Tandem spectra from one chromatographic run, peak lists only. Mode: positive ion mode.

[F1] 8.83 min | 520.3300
184.0702 Th / 100.0; 104.1057 Th / 26.7; 520.3314 Th / 20.5; 185.0733 Th / 12.1; 518.3387 Th / 6.9; 161.0967 Th / 6.5; 258.1014 Th / 6.5; 337.2747 Th / 6.3; 181.0266 Th / 5.6; 383.1643 Th / 5.3; 306.0273 Th / 4.8; 517.3842 Th / 4.8; 262.2475 Th / 4.4; 341.2292 Th / 4.3; 502.3270 Th / 4.1; 106.1224 Th / 4.0; 166.1717 Th / 4.0; 107.0836 Th / 3.9

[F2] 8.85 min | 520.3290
184.0700 Th / 100.0; 104.1058 Th / 21.7; 520.3317 Th / 13.9; 185.0736 Th / 6.5; 124.9997 Th / 5.1; 337.2652 Th / 5.1; 166.0600 Th / 4.7; 502.3173 Th / 4.0; 503.3164 Th / 3.3; 258.1047 Th / 3.0; 135.0778 Th / 3.0; 338.2705 Th / 2.9; 137.8969 Th / 2.2; 518.3863 Th / 2.2; 473.1845 Th / 2.2; 341.2268 Th / 2.1

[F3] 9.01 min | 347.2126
347.2100 Th / 100.0; 303.2661 Th / 19.6; 109.0973 Th / 16.8; 163.1061 Th / 16.5; 343.1525 Th / 14.8; 159.1152 Th / 14.3; 135.1138 Th / 13.7; 151.1095 Th / 13.2; 191.1019 Th / 13.2; 345.1959 Th / 13.0; 257.1640 Th / 12.9; 121.1016 Th / 11.7; 227.1139 Th / 11.7; 175.1083 Th / 11.5; 183.1032 Th / 11.5; 191.1386 Th / 11.2; 238.0842 Th / 10.9; 311.1848 Th / 10.9

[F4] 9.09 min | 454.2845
313.2688 Th / 100.0; 282.2747 Th / 23.4; 314.2721 Th / 17.5; 155.0067 Th / 12.8; 203.1768 Th / 8.9; 119.0852 Th / 7.5; 257.2452 Th / 6.4; 216.0578 Th / 6.1; 123.1166 Th / 6.1; 95.0884 Th / 5.8; 147.1150 Th / 5.8; 283.2769 Th / 5.6; 189.1579 Th / 5.5; 109.0998 Th / 5.4; 98.9850 Th / 5.3; 100.0923 Th / 4.3; 105.0726 Th / 4.1; 121.0996 Th / 3.9

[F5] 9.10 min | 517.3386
517.3411 Th / 100.0; 184.0710 Th / 39.9; 121.0952 Th / 14.4; 515.3248 Th / 13.1; 341.2316 Th / 12.0; 463.1912 Th / 11.7; 384.1382 Th / 10.3; 225.1651 Th / 9.9; 248.1592 Th / 9.6; 133.1053 Th / 9.4; 364.0975 Th / 9.3; 419.2272 Th / 9.2; 303.1273 Th / 9.0; 133.0641 Th / 8.8; 437.1472 Th / 8.8; 159.1098 Th / 8.6; 335.0341 Th / 8.6; 515.4136 Th / 8.5

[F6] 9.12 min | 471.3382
299.2516 Th / 100.0; 201.1593 Th / 50.6; 161.1282 Th / 41.0; 300.2574 Th / 40.8; 187.1434 Th / 39.1; 107.0845 Th / 36.5; 133.0990 Th / 34.8; 219.1673 Th / 29.0; 191.1748 Th / 28.2; 135.1139 Th / 27.9; 159.1135 Th / 27.2; 175.1467 Th / 23.5; 165.0914 Th / 23.2; 408.3265 Th / 22.4; 407.3279 Th / 21.7; 189.1599 Th / 21.6; 177.1570 Th / 18.6; 185.1298 Th / 18.4

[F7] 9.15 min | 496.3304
184.0700 Th / 100.0; 104.1063 Th / 19.5; 496.3296 Th / 15.2; 125.0003 Th / 11.2; 258.1058 Th / 8.7; 185.0733 Th / 5.5; 166.0585 Th / 4.6; 165.0888 Th / 4.3; 478.3180 Th / 4.3; 105.1101 Th / 3.8; 313.2704 Th / 3.2; 314.2715 Th / 3.2; 139.0731 Th / 3.0; 135.1128 Th / 2.8; 107.0858 Th / 2.3; 123.1147 Th / 2.3; 132.0869 Th / 2.3; 194.9998 Th / 2.1

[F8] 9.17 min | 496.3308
184.0701 Th / 100.0; 104.1057 Th / 15.7; 496.3294 Th / 15.5; 124.9978 Th / 8.8; 313.2705 Th / 6.4; 185.0724 Th / 5.1; 258.1053 Th / 3.8; 478.3203 Th / 2.9; 199.0294 Th / 2.8; 314.2683 Th / 2.5; 145.1009 Th / 2.4; 479.3225 Th / 2.0

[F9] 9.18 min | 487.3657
487.3654 Th / 100.0; 311.1743 Th / 20.4; 233.1479 Th / 15.3; 261.1928 Th / 11.7; 107.0870 Th / 10.7; 306.1386 Th / 10.7; 313.2737 Th / 10.7; 124.1126 Th / 10.4; 485.3203 Th / 10.3; 223.1799 Th / 10.0; 324.9779 Th / 10.0; 272.8528 Th / 9.8; 357.1482 Th / 9.8; 119.0839 Th / 9.7; 153.0385 Th / 9.6; 213.1671 Th / 9.6; 292.1778 Th / 9.4; 165.0906 Th / 9.3

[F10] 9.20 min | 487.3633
487.3636 Th / 100.0; 213.1553 Th / 17.7; 215.1741 Th / 17.3; 313.2596 Th / 15.8; 484.3111 Th / 15.5; 185.1296 Th / 15.0; 485.3055 Th / 14.6; 230.1251 Th / 13.8; 266.1534 Th / 13.6; 121.1000 Th / 13.1; 451.3002 Th / 13.1; 444.1984 Th / 12.8; 215.1087 Th / 12.4; 165.0947 Th / 12.1; 182.0968 Th / 12.1; 220.1346 Th / 12.1; 393.1840 Th / 11.9; 393.3277 Th / 11.9

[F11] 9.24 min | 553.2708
553.2724 Th / 100.0; 452.2223 Th / 21.9; 525.2777 Th / 18.5; 535.2518 Th / 17.1; 480.2489 Th / 13.4; 379.1609 Th / 13.3; 161.1192 Th / 12.1; 523.2754 Th / 11.1; 135.1154 Th / 10.2; 538.2488 Th / 9.1; 271.1347 Th / 8.6; 536.2523 Th / 8.6; 495.2822 Th / 8.4; 454.2473 Th / 8.3; 525.2139 Th / 8.2; 295.1295 Th / 7.9; 407.1967 Th / 7.6; 209.0243 Th / 7.2

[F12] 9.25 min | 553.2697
553.2651 Th / 100.0; 379.1582 Th / 24.3; 452.2212 Th / 20.3; 525.2747 Th / 20.2; 536.2396 Th / 11.9; 343.2157 Th / 10.3; 135.1124 Th / 10.2; 287.3085 Th / 9.6; 539.2520 Th / 9.6; 509.2188 Th / 9.2; 173.1012 Th / 9.1; 191.1410 Th / 9.1; 453.2463 Th / 9.0; 509.2742 Th / 8.9; 359.2581 Th / 8.3; 323.9068 Th / 8.2; 133.1051 Th / 7.9; 493.2480 Th / 7.9

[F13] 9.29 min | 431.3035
145.0567 Th / 100.0; 149.0928 Th / 77.0; 189.1234 Th / 52.3; 255.1984 Th / 43.9; 150.0989 Th / 42.1; 251.2327 Th / 39.5; 273.2165 Th / 37.9; 147.1131 Th / 35.4; 171.1190 Th / 30.5; 298.2676 Th / 30.2; 123.1160 Th / 29.8; 175.1055 Th / 29.3; 133.0995 Th / 29.1; 137.0556 Th / 25.8; 116.0311 Th / 24.9; 163.0656 Th / 24.4; 171.0355 Th / 24.0; 199.1474 Th / 23.7

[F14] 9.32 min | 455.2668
155.0071 Th / 100.0; 98.9838 Th / 36.2; 313.2629 Th / 18.3; 165.0878 Th / 16.8; 175.1376 Th / 15.4; 173.0165 Th / 14.2; 201.1548 Th / 13.4; 203.1705 Th / 11.6; 156.0077 Th / 11.2; 282.2711 Th / 11.1; 163.1450 Th / 10.8; 453.2883 Th / 10.7; 343.2103 Th / 10.4; 229.1582 Th / 10.2; 160.9906 Th / 9.9; 313.3235 Th / 9.6; 196.2060 Th / 9.4; 136.9982 Th / 9.3

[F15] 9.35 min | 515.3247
515.3268 Th / 100.0; 497.3140 Th / 52.3; 498.3082 Th / 46.5; 319.2097 Th / 26.8; 451.1508 Th / 20.7; 151.0762 Th / 19.0; 155.0170 Th / 19.0; 149.1319 Th / 18.1; 212.1340 Th / 17.8; 232.1440 Th / 17.6; 285.0325 Th / 17.6; 456.2357 Th / 17.6; 361.2054 Th / 17.3; 145.1038 Th / 16.9; 348.1524 Th / 16.9; 146.9793 Th / 16.4; 258.0347 Th / 16.4; 415.3007 Th / 16.4

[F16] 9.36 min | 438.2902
266.2791 Th / 100.0; 284.2865 Th / 59.2; 155.0067 Th / 38.2; 438.2875 Th / 33.8; 267.2798 Th / 31.6; 364.2610 Th / 29.7; 163.1436 Th / 23.2; 420.2844 Th / 22.8; 105.0680 Th / 20.2; 203.1749 Th / 20.2; 121.0987 Th / 17.3; 173.1340 Th / 17.1; 317.1701 Th / 15.7; 165.0905 Th / 15.6; 315.2274 Th / 15.3; 327.2328 Th / 15.0; 177.1584 Th / 12.8; 247.2059 Th / 12.8

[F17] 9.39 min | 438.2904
266.2810 Th / 100.0; 284.2917 Th / 28.0; 155.0086 Th / 25.5; 107.0845 Th / 21.0; 155.0658 Th / 19.7; 175.1465 Th / 19.4; 255.2108 Th / 19.4; 343.2154 Th / 18.0; 267.2856 Th / 16.8; 109.1005 Th / 16.7; 121.0997 Th / 16.1; 215.1781 Th / 14.8; 149.1299 Th / 13.7; 161.1270 Th / 13.6; 173.1674 Th / 13.1; 133.1029 Th / 12.8; 105.0666 Th / 11.9; 189.0942 Th / 11.9

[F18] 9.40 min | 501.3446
501.3429 Th / 100.0; 485.3066 Th / 10.9; 202.0207 Th / 10.0; 289.2296 Th / 9.6; 469.3496 Th / 9.4; 153.0535 Th / 9.3; 266.9166 Th / 8.9; 195.1200 Th / 8.4; 198.9797 Th / 8.3; 234.0167 Th / 8.2; 156.0861 Th / 8.1; 165.0873 Th / 8.1; 316.0888 Th / 8.1; 459.2396 Th / 8.1; 104.1172 Th / 7.8; 217.1576 Th / 7.8; 232.2048 Th / 7.8; 361.2361 Th / 7.8

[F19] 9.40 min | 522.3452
184.0704 Th / 100.0; 104.1059 Th / 32.2; 522.3464 Th / 28.6; 124.9978 Th / 15.6; 185.0740 Th / 8.7; 105.1106 Th / 8.2; 479.2968 Th / 8.2; 340.2901 Th / 7.1; 256.2534 Th / 6.3; 339.2927 Th / 6.0; 504.3387 Th / 5.7; 480.3034 Th / 5.7; 165.0895 Th / 5.2; 106.1144 Th / 4.6; 185.1138 Th / 4.6; 124.0751 Th / 4.5; 285.1369 Th / 4.5; 189.1380 Th / 4.3

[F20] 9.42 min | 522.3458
184.0699 Th / 100.0; 104.1056 Th / 29.1; 522.3484 Th / 21.8; 339.2803 Th / 11.1; 124.9978 Th / 9.1; 258.1045 Th / 8.4; 505.3286 Th / 7.6; 185.0740 Th / 7.3; 504.3351 Th / 7.0; 340.2812 Th / 5.4; 166.0591 Th / 5.1; 157.0529 Th / 3.9; 299.1879 Th / 3.7; 479.3037 Th / 3.4; 245.0475 Th / 3.2; 178.1647 Th / 3.1; 346.9702 Th / 3.1; 184.0199 Th / 3.0

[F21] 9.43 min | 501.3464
501.3481 Th / 100.0; 499.3705 Th / 17.1; 183.1123 Th / 16.6; 342.2398 Th / 12.0; 329.1910 Th / 11.4; 343.2165 Th / 11.4; 325.1319 Th / 11.1; 204.1051 Th / 10.8; 277.1511 Th / 10.8; 196.0920 Th / 10.5; 273.1385 Th / 10.5; 251.1936 Th / 10.4; 338.3347 Th / 10.3; 175.0898 Th / 10.1; 292.8951 Th / 9.8; 130.0433 Th / 9.7; 327.2320 Th / 9.7; 385.1866 Th / 9.7

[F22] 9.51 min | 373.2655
123.0422 Th / 100.0; 195.9920 Th / 27.0; 97.0607 Th / 25.5; 109.0646 Th / 23.9; 162.0974 Th / 23.6; 149.0591 Th / 22.5; 88.9000 Th / 20.8; 133.0917 Th / 18.9; 181.1434 Th / 17.7; 165.1543 Th / 17.5; 215.0536 Th / 17.5; 262.1897 Th / 17.3; 128.0631 Th / 16.8; 245.1908 Th / 16.8; 325.3365 Th / 16.6; 110.0653 Th / 16.3; 187.1448 Th / 16.1; 95.0837 Th / 15.8

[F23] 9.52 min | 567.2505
567.2493 Th / 100.0; 293.2039 Th / 10.9; 539.2552 Th / 10.9; 540.2639 Th / 9.4; 155.0683 Th / 9.3; 549.2404 Th / 7.8; 294.2061 Th / 7.5; 458.1798 Th / 5.3; 479.2054 Th / 5.0; 438.2242 Th / 4.7; 495.2337 Th / 4.6; 522.2499 Th / 4.6; 256.1164 Th / 4.6; 320.3257 Th / 4.6; 325.2074 Th / 4.5; 147.0517 Th / 4.3; 177.0438 Th / 4.3; 183.0141 Th / 4.3

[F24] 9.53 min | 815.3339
533.2443 Th / 100.0; 815.3373 Th / 80.2; 534.2426 Th / 35.1; 723.2849 Th / 32.8; 536.2686 Th / 17.1; 705.2726 Th / 14.0; 724.2772 Th / 13.4; 552.5411 Th / 13.0; 723.6786 Th / 12.7; 535.2492 Th / 12.0; 170.0582 Th / 11.2; 229.1495 Th / 11.0; 813.3754 Th / 10.9; 221.1032 Th / 10.5; 197.1206 Th / 10.3; 225.0875 Th / 10.3; 334.2378 Th / 10.3; 529.2951 Th / 10.3

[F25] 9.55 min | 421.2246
421.2216 Th / 100.0; 321.1391 Th / 85.6; 146.9802 Th / 57.6; 221.0508 Th / 20.1; 203.0410 Th / 19.0; 119.0832 Th / 15.4; 145.0979 Th / 15.4; 322.1441 Th / 15.4; 151.0763 Th / 13.7; 263.1722 Th / 12.5; 373.1243 Th / 12.4; 161.1295 Th / 12.0; 165.0864 Th / 10.9; 230.7651 Th / 10.6; 132.0823 Th / 9.8; 337.2097 Th / 9.8; 401.2519 Th / 9.8; 419.1676 Th / 9.8

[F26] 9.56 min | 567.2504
567.2493 Th / 100.0; 539.2571 Th / 14.2; 293.2030 Th / 9.0; 522.2519 Th / 8.6; 540.2641 Th / 8.5; 345.1806 Th / 8.1; 225.0467 Th / 7.5; 550.2543 Th / 7.3; 511.2583 Th / 6.1; 440.2321 Th / 5.4; 418.4013 Th / 5.4; 453.3218 Th / 5.4; 523.2292 Th / 5.4; 407.1801 Th / 5.3; 565.3886 Th / 5.3; 549.2330 Th / 4.9; 303.1791 Th / 4.8; 175.0452 Th / 4.8

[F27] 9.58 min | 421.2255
421.2257 Th / 100.0; 321.1393 Th / 96.8; 146.9796 Th / 58.9; 221.0518 Th / 44.4; 203.0411 Th / 13.2; 322.1398 Th / 10.8; 222.0516 Th / 6.8; 151.0760 Th / 6.2; 135.1128 Th / 5.0; 309.1706 Th / 5.0; 277.1127 Th / 4.1; 377.1904 Th / 4.0; 147.9832 Th / 3.8; 322.1894 Th / 3.7; 335.1821 Th / 3.7; 109.1020 Th / 3.5; 177.0858 Th / 3.5; 138.9332 Th / 3.3

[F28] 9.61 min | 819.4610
421.2254 Th / 100.0; 422.2280 Th / 32.3; 321.1390 Th / 18.1; 533.2565 Th / 5.3; 345.2408 Th / 4.8; 141.0522 Th / 4.4; 423.2377 Th / 4.1; 221.0542 Th / 4.1; 322.1379 Th / 4.1; 815.3174 Th / 3.4; 343.2142 Th / 3.4; 235.1131 Th / 3.3; 257.2206 Th / 3.2; 349.1631 Th / 3.1; 465.2450 Th / 3.1; 496.2890 Th / 3.0; 359.1732 Th / 3.0; 146.9781 Th / 2.9

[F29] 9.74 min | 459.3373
149.0942 Th / 100.0; 150.0977 Th / 33.6; 165.0901 Th / 17.4; 457.3593 Th / 16.3; 136.0799 Th / 15.1; 457.3245 Th / 13.5; 119.0806 Th / 11.4; 214.1894 Th / 10.8; 421.2251 Th / 10.8; 160.1199 Th / 10.7; 189.1001 Th / 10.0; 245.1168 Th / 9.9; 408.2916 Th / 9.9; 159.1196 Th / 9.8; 413.3357 Th / 9.8; 151.0660 Th / 9.7; 236.0895 Th / 9.7; 182.0826 Th / 9.2

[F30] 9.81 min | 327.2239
327.2243 Th / 100.0; 325.2106 Th / 21.7; 95.0834 Th / 17.4; 135.1138 Th / 16.7; 159.1158 Th / 16.0; 215.1739 Th / 13.2; 202.0863 Th / 12.3; 161.1353 Th / 12.0; 167.0627 Th / 11.4; 183.1131 Th / 11.1; 160.0068 Th / 10.8; 176.1468 Th / 10.8; 107.0863 Th / 10.4; 137.0004 Th / 10.4; 147.1227 Th / 10.0; 225.1390 Th / 10.0; 113.9617 Th / 9.8; 162.1334 Th / 9.8

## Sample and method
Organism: Homo sapiens
Mass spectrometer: maXis
Study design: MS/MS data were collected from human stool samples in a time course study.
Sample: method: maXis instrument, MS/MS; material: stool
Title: Human Stool Study from Human Stool
Tags: Human, Time Course, Stool
